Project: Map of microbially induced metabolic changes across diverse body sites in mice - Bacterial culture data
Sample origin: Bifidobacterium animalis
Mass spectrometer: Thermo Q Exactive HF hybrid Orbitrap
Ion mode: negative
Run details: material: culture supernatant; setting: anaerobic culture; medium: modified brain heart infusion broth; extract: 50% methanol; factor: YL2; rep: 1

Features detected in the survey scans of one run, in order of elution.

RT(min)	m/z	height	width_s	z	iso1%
0.09	100.926	1.0e4	3	-	-
0.10	83.025	5.1e4	10	-	-
0.10	115.897	1.5e4	13	-	-
0.16	100.926	1.3e4	4	-	-
0.24	83.025	5.0e4	5	-	-
0.24	100.926	1.7e4	4	-	-
0.33	100.926	1.6e4	6	-	-
0.34	100.914	2.0e4	4	-	-
0.35	100.926	1.2e4	5	-	-
0.39	100.926	1.7e4	6	-	-
0.44	297.732	3.8e4	27	-	-
0.50	260.058	4.1e4	2	-	-
0.50	239.128	2.7e4	2	-	-
0.51	295.735	2.7e4	27	-	-
0.51	299.729	1.5e4	27	-	-
0.55	169.833	6.6e4	3	-	-
0.55	167.836	6.1e4	3	-	-
0.55	223.027	4.3e4	3	-	-
0.55	194.045	4.1e4	2	-	-
0.55	180.066	3.8e4	3	-	-
0.55	115.943	3.1e4	20	-	-
0.55	169.834	2.6e4	4	-	-
0.55	311.221	2.5e4	3	-	-
0.55	100.915	2.1e4	12	-	-
0.55	171.831	1.9e4	3	-	-
0.55	171.830	1.6e4	4	-	-
0.55	144.891	1.3e4	29	-	-
0.57	100.926	8.4e4	5	1	5
0.57	131.071	6.9e4	4	-	-
0.57	502.777	4.0e4	4	-	-
0.57	163.897	3.3e4	8	-	-
0.57	100.914	2.9e4	15	-	-
0.57	129.936	2.8e4	7	-	-
0.57	164.071	2.7e4	5	-	-
0.57	212.936	2.0e4	5	-	-
0.57	202.907	2.0e4	10	-	-
0.57	119.907	1.8e4	5	-	-
0.57	109.040	1.1e4	8	-	-
0.57	498.787	1.0e4	3	-	-
0.58	90.933	9.5e4	3	-	-
0.58	171.946	8.3e4	6	-	-
0.58	157.011	7.8e4	4	-	-
0.58	148.918	7.6e4	3	-	-
0.58	194.923	7.3e4	3	-	-
0.58	128.959	7.1e4	5	-	-
0.58	200.092	5.3e4	3	-	-
0.58	138.019	4.8e4	3	-	-
0.58	543.779	4.5e4	4	-	-
0.58	235.925	4.3e4	5	-	-
0.58	101.941	3.9e4	5	-	-
0.58	145.930	3.7e4	4	-	-
0.58	97.931	3.5e4	5	-	-
0.58	92.929	3.4e4	2	-	-
0.58	330.103	3.3e4	5	-	-
0.58	201.956	3.2e4	4	-	-
0.58	102.948	3.2e4	4	-	-
0.58	498.782	3.0e4	4	-	-
0.58	260.915	2.5e4	3	-	-
0.58	87.008	2.5e4	6	-	-
0.58	188.948	2.3e4	5	-	-
0.58	84.990	2.1e4	4	-	-
0.58	116.035	2.1e4	5	-	-
0.58	136.894	2.0e4	4	-	-
0.58	101.924	2.0e4	4	-	-
0.58	133.014	2.0e4	4	-	-
0.58	184.934	1.9e4	4	-	-
0.58	83.930	1.9e4	5	-	-
0.58	111.019	1.8e4	5	-	-
0.58	243.967	1.6e4	4	-	-
0.58	136.051	1.6e4	11	-	-
0.58	144.066	1.4e4	10	-	-
0.58	188.932	1.3e4	5	-	-
0.58	117.019	1.3e4	6	-	-
0.58	258.914	1.2e4	3	-	-
0.58	529.800	1.2e4	3	-	-
0.58	136.909	1.1e4	3	-	-
0.58	144.942	1.1e4	4	-	-
0.58	185.949	1.1e4	5	-	-
0.59	102.956	3.7e4	5	-	-
0.59	189.920	3.3e4	5	-	-
0.59	158.081	2.7e4	11	-	-
0.59	137.035	2.4e4	13	-	-
0.59	108.935	2.1e4	6	-	-
0.59	180.899	1.3e4	4	-	-
0.59	299.917	1.3e4	5	-	-
0.59	217.864	1.2e4	5	-	-
0.59	180.972	1.1e4	5	-	-
0.59	270.941	1.1e4	5	-	-
0.59	179.891	1.1e4	5	-	-
0.60	205.839	6.8e4	5	-	-
0.60	207.836	6.5e4	6	-	-
0.60	246.846	4.1e4	5	-	-
0.60	244.849	3.9e4	5	-	-
0.60	125.873	2.3e4	6	-	-
0.60	209.833	2.2e4	5	-	-
0.60	215.867	1.5e4	5	-	-
0.62	100.926	3.9e4	3	-	-
0.62	291.784	2.5e4	5	-	-
0.62	269.836	1.7e4	6	-	-
0.62	257.818	1.2e4	10	-	-
0.62	248.843	1.1e4	5	-	-
0.63	297.732	6.8e4	5	1	11
0.63	295.734	4.4e4	5	1	15
0.63	293.781	2.2e4	5	1	14
0.63	271.833	1.8e4	5	-	-
0.63	263.771	1.1e4	10	-	-
0.64	156.012	3.2e4	5	-	-
0.64	230.868	2.7e4	6	-	-
0.64	131.944	2.1e4	5	-	-
0.64	141.001	1.4e4	7	-	-
0.64	298.855	1.1e4	4	-	-
0.65	314.833	1.0e4	7	-	-
0.67	166.050	6.0e4	3	-	-
0.67	313.835	5.1e4	8	-	-
0.67	431.182	5.0e4	3	-	-
0.67	242.139	5.0e4	2	-	-
0.67	228.123	4.6e4	4	-	-
0.67	159.011	3.9e4	2	-	-
0.67	141.019	3.8e4	2	-	-
0.67	138.019	2.8e4	3	-	-
0.67	112.040	1.7e4	2	-	-
0.67	123.008	1.4e4	3	-	-
0.68	146.923	7.9e4	3	1	5
0.68	192.928	7.5e4	3	-	-
0.68	195.113	5.4e4	6	1	9
0.68	131.071	4.3e4	3	-	-
0.68	159.065	4.1e4	3	-	-
0.68	139.944	3.2e4	4	-	-
0.68	194.923	2.6e4	3	-	-
0.68	184.934	2.4e4	3	-	-
0.68	90.933	2.4e4	3	-	-
0.68	90.027	1.5e4	3	-	-
0.68	137.891	1.5e4	9	-	-
0.68	138.055	1.5e4	3	-	-
0.68	208.097	1.5e4	4	-	-
0.68	190.949	1.1e4	3	-	-
0.69	140.035	1.0e5	3	-	-
0.69	135.894	6.9e4	6	-	-
0.69	73.970	5.7e4	3	-	-
0.69	100.926	5.5e4	4	-	-
0.69	84.009	5.0e4	3	-	-
0.69	157.011	4.8e4	3	-	-
0.69	152.035	4.4e4	3	-	-
0.69	110.035	4.1e4	4	-	-
0.69	102.956	3.6e4	3	-	-
0.69	132.900	2.8e4	5	-	-
0.69	84.990	2.8e4	3	-	-
0.69	200.128	2.7e4	3	-	-
0.69	100.952	2.4e4	10	-	-
0.69	146.927	2.3e4	5	-	-
0.69	156.102	2.3e4	3	-	-
0.69	191.019	2.1e4	4	-	-
0.69	180.066	1.7e4	3	-	-
0.69	150.889	1.5e4	4	-	-
0.69	88.988	1.5e4	4	-	-
0.69	133.014	1.3e4	4	-	-
0.69	142.050	1.3e4	4	-	-
0.69	169.863	1.2e4	4	-	-
0.69	178.050	1.1e4	4	-	-
0.69	192.066	1.1e4	3	-	-
0.70	201.801	9.2e4	9	-	-
0.70	187.097	8.0e4	3	-	-
0.70	182.988	7.7e4	4	-	-
0.70	329.232	6.5e4	4	1	16
0.70	100.914	4.2e4	4	-	-
0.70	193.815	4.1e4	9	-	-
0.70	229.097	3.4e4	3	-	-
0.70	213.888	3.3e4	10	-	-
0.70	141.020	3.1e4	2	-	-
0.70	145.050	2.9e4	3	-	-
0.70	115.897	2.4e4	7	-	-
0.70	162.838	2.3e4	10	-	-
0.70	181.097	2.3e4	4	-	-
0.70	160.841	2.2e4	10	-	-
0.70	215.885	2.2e4	8	-	-
0.70	128.928	2.1e4	4	-	-
0.70	144.890	1.7e4	6	-	-
0.70	386.170	1.7e4	3	-	-
0.70	225.112	1.5e4	2	-	-
0.70	225.016	1.5e4	2	-	-
0.70	340.165	1.5e4	3	-	-
0.70	212.910	1.5e4	4	-	-
0.70	202.881	1.4e4	4	-	-
0.70	255.821	1.4e4	8	-	-
0.70	92.928	1.4e4	3	-	-
0.70	176.071	1.3e4	3	-	-
0.70	233.048	1.2e4	2	-	-
0.71	107.956	8.3e4	4	-	-
0.71	153.868	6.5e4	10	-	-
0.71	253.793	4.4e4	4	-	-
0.71	155.865	3.7e4	10	-	-
0.71	334.743	3.1e4	5	-	-
0.71	121.004	2.9e4	4	-	-
0.71	255.790	2.5e4	4	-	-
0.71	139.001	2.5e4	4	-	-
0.71	141.923	1.7e4	4	-	-
0.71	228.993	1.6e4	4	-	-
0.71	269.787	1.6e4	4	-	-
0.71	353.717	1.6e4	5	-	-
0.71	219.832	1.5e4	5	-	-
0.71	218.824	1.3e4	4	-	-
0.71	543.779	1.3e4	4	-	-
0.71	254.793	1.3e4	4	-	-
0.71	336.740	1.2e4	2	-	-
0.71	380.712	1.2e4	4	-	-
0.71	261.774	1.1e4	10	-	-
0.71	355.714	1.0e4	5	-	-
0.73	235.819	1.0e5	4	1	6
0.73	198.863	8.9e4	4	-	-
0.73	194.905	8.6e4	3	-	-
0.73	245.847	6.1e4	4	-	-
0.73	199.850	4.7e4	13	-	-
0.73	202.856	4.7e4	4	-	-
0.73	273.901	4.1e4	4	-	-
0.73	232.824	4.0e4	4	-	-
0.73	100.952	4.0e4	4	-	-
0.73	100.945	3.7e4	2	-	-
0.73	118.926	3.1e4	4	-	-
0.73	205.914	3.1e4	3	-	-
0.73	193.929	2.5e4	4	-	-
0.73	242.853	2.5e4	5	-	-
0.73	115.943	2.5e4	9	-	-
0.73	307.879	2.2e4	4	1	24
0.73	144.955	1.6e4	8	-	-
0.73	300.782	1.6e4	4	-	-
0.73	218.816	1.4e4	4	-	-
0.73	106.986	1.3e4	3	-	-
0.73	220.813	1.3e4	4	-	-
0.73	131.944	1.1e4	4	-	-
0.73	291.784	1.1e4	3	-	-
0.73	290.852	1.1e4	4	-	-
0.74	157.900	9.9e4	5	1	16
0.74	114.934	8.9e4	7	-	-
0.74	94.004	8.0e4	7	-	-
0.74	232.931	6.1e4	7	-	-
0.74	269.044	4.8e4	6	-	-
0.74	399.699	4.0e4	5	-	-
0.74	416.702	3.6e4	5	1	35
0.74	169.904	3.3e4	3	-	-
0.74	176.874	3.0e4	4	-	-
0.74	229.936	2.5e4	8	-	-
0.74	230.868	2.2e4	9	-	-
0.74	400.700	2.0e4	5	-	-
0.74	331.855	1.4e4	4	-	-
0.74	188.941	1.4e4	7	-	-
0.74	257.855	1.3e4	5	-	-
0.74	328.777	1.1e4	5	1	31
0.74	415.694	1.1e4	9	-	-
0.74	397.705	1.0e4	5	-	-
0.75	186.924	2.3e4	4	-	-
0.75	140.931	1.7e4	4	-	-
0.76	226.829	4.5e4	5	-	-
0.76	100.927	1.0e4	5	-	-
0.78	316.777	5.7e4	5	1	31
0.78	234.927	1.1e4	3	-	-
0.79	183.897	7.4e4	5	-	-
0.79	275.832	6.2e4	5	-	-
0.79	217.853	3.5e4	6	-	-
0.79	185.895	3.0e4	5	-	-
0.79	277.830	2.5e4	5	-	-
0.79	299.775	2.3e4	7	1	30
0.79	137.904	2.3e4	5	-	-
0.79	206.903	2.2e4	4	-	-
0.79	185.894	1.9e4	5	-	-
0.79	214.858	1.8e4	6	-	-
0.79	57.975	1.7e4	7	-	-
0.79	159.868	1.1e4	2	-	-
0.80	178.880	8.5e4	4	-	-
0.80	318.736	5.4e4	11	-	-
0.80	294.829	1.9e4	7	-	-
0.80	161.913	1.7e4	5	-	-
0.80	231.032	1.6e4	3	-	-
0.80	277.019	1.2e4	3	-	-
0.80	253.016	1.2e4	3	-	-
0.81	224.802	1.0e5	5	-	-
0.81	244.003	9.6e4	3	-	-
0.81	61.988	8.5e4	8	-	-
0.81	108.935	7.0e4	5	-	-
0.81	217.016	6.8e4	3	-	-
0.81	138.019	5.4e4	3	-	-
0.81	249.807	5.4e4	5	-	-
0.81	157.871	5.3e4	4	-	-
0.81	121.913	4.2e4	2	-	-
0.81	157.870	4.0e4	4	-	-
0.81	151.947	3.6e4	4	-	-
0.81	215.001	3.5e4	4	-	-
0.81	110.933	3.4e4	5	-	-
0.81	226.801	3.3e4	5	-	-
0.81	180.878	3.0e4	4	-	-
0.81	190.841	2.5e4	3	-	-
0.81	93.009	2.0e4	5	-	-
0.81	234.831	2.0e4	2	-	-
0.81	152.925	1.9e4	3	-	-
0.81	226.799	1.9e4	5	-	-
0.81	159.869	1.6e4	2	-	-
0.81	64.945	1.3e4	3	-	-
0.81	98.906	1.2e4	5	-	-
0.81	200.850	1.1e4	12	-	-
0.81	180.865	1.0e4	3	-	-
0.83	106.041	1.8e4	7	-	-
0.83	315.769	1.6e4	6	-	-
0.83	293.174	1.5e4	2	-	-
0.84	189.920	7.3e4	3	-	-
0.84	131.071	6.5e4	3	-	-
0.84	100.926	6.4e4	4	1	6
0.84	454.983	3.8e4	2	1	25
0.84	158.045	3.5e4	2	-	-
0.84	101.941	3.5e4	9	-	-
0.84	187.097	3.3e4	3	-	-
0.84	127.039	3.1e4	2	-	-
0.84	97.931	2.9e4	11	-	-
0.84	299.160	2.2e4	3	-	-
0.84	83.930	1.7e4	4	-	-
0.84	136.051	1.5e4	5	-	-
0.84	178.050	1.3e4	3	-	-
0.84	101.924	1.3e4	11	-	-
0.84	160.918	1.2e4	3	-	-
0.84	179.891	1.2e4	8	-	-
0.84	98.024	1.1e4	2	-	-
0.84	163.060	1.1e4	5	-	-
0.85	138.055	5.8e4	3	-	-
0.85	214.107	3.6e4	2	-	-
0.85	198.058	2.4e4	2	-	-
0.85	145.931	2.3e4	4	-	-
0.85	146.927	2.0e4	7	-	-
0.85	124.040	1.7e4	5	-	-
0.85	173.081	1.3e4	5	-	-
0.86	125.024	7.8e4	3	-	-
0.86	145.050	7.4e4	5	1	5
0.86	329.232	5.2e4	9	1	18
0.86	162.055	3.1e4	6	-	-
0.86	143.034	1.1e4	4	-	-
0.86	271.784	1.0e4	5	-	-
0.88	235.819	3.7e4	13	-	-
0.88	269.787	1.3e4	10	-	-
0.89	140.035	5.7e4	7	1	7
0.89	122.024	2.2e4	3	-	-
0.89	184.061	1.6e4	6	-	-
0.90	110.024	4.1e4	5	-	-
0.90	214.086	3.1e4	4	1	14
0.90	225.112	2.3e4	3	-	-
0.90	289.972	1.6e4	5	-	-
0.90	153.030	1.5e4	3	-	-
0.90	163.060	1.5e4	11	-	-
0.90	279.943	1.1e4	5	-	-
0.92	109.029	8.6e4	3	-	-
0.92	84.009	3.5e4	3	-	-
0.92	323.097	3.2e4	3	-	-
0.92	187.097	2.9e4	3	-	-
0.92	153.019	2.5e4	3	-	-
0.92	245.006	2.5e4	3	-	-
0.92	345.079	2.4e4	2	-	-
0.92	305.967	2.4e4	3	-	-
0.92	321.885	2.2e4	3	-	-
0.92	146.927	2.0e4	4	-	-
0.92	323.882	1.9e4	4	-	-
0.92	328.957	1.7e4	4	-	-
0.92	219.003	1.3e4	3	-	-
0.92	261.977	1.2e4	3	-	-
0.92	261.970	1.2e4	4	-	-
0.93	100.926	4.9e4	6	-	-
0.93	202.964	4.6e4	4	-	-
0.93	201.801	4.0e4	8	-	-
0.93	157.011	3.3e4	5	-	-
0.93	157.967	2.8e4	3	-	-
0.93	300.016	2.7e4	3	-	-
0.93	268.079	2.5e4	3	-	-
0.93	87.008	2.3e4	13	-	-
0.93	193.815	1.9e4	9	-	-
0.93	118.924	1.9e4	11	-	-
0.93	157.930	1.4e4	3	-	-
0.93	345.014	1.1e4	3	-	-
0.93	360.933	1.1e4	3	-	-
0.93	246.846	1.1e4	8	-	-
0.93	244.849	1.1e4	5	-	-
0.93	362.930	1.1e4	3	-	-
0.94	183.933	9.2e4	10	-	-
0.94	190.928	8.6e4	11	1	4
0.94	128.035	8.1e4	6	1	4
0.94	83.025	7.3e4	4	-	-
0.94	197.045	3.2e4	4	-	-
0.94	137.035	3.1e4	18	-	-
0.94	171.027	3.0e4	4	-	-
0.94	309.144	2.5e4	4	1	17
0.94	185.962	2.1e4	5	-	-
0.94	139.944	1.5e4	9	-	-
0.94	283.074	1.4e4	3	-	-
0.94	235.925	1.3e4	11	-	-
0.94	500.782	1.1e4	10	-	-
0.94	144.891	1.1e4	27	-	-
0.94	84.990	1.0e4	6	-	-
0.95	200.128	9.0e4	4	1	10
0.95	131.034	8.1e4	4	-	-
0.95	163.039	6.7e4	5	1	8
0.95	146.938	6.1e4	11	-	-
0.95	128.959	5.2e4	6	-	-
0.95	233.048	4.8e4	5	1	8
0.95	100.914	2.7e4	8	-	-
0.95	318.206	2.5e4	5	1	23
0.95	330.103	1.8e4	15	1	11
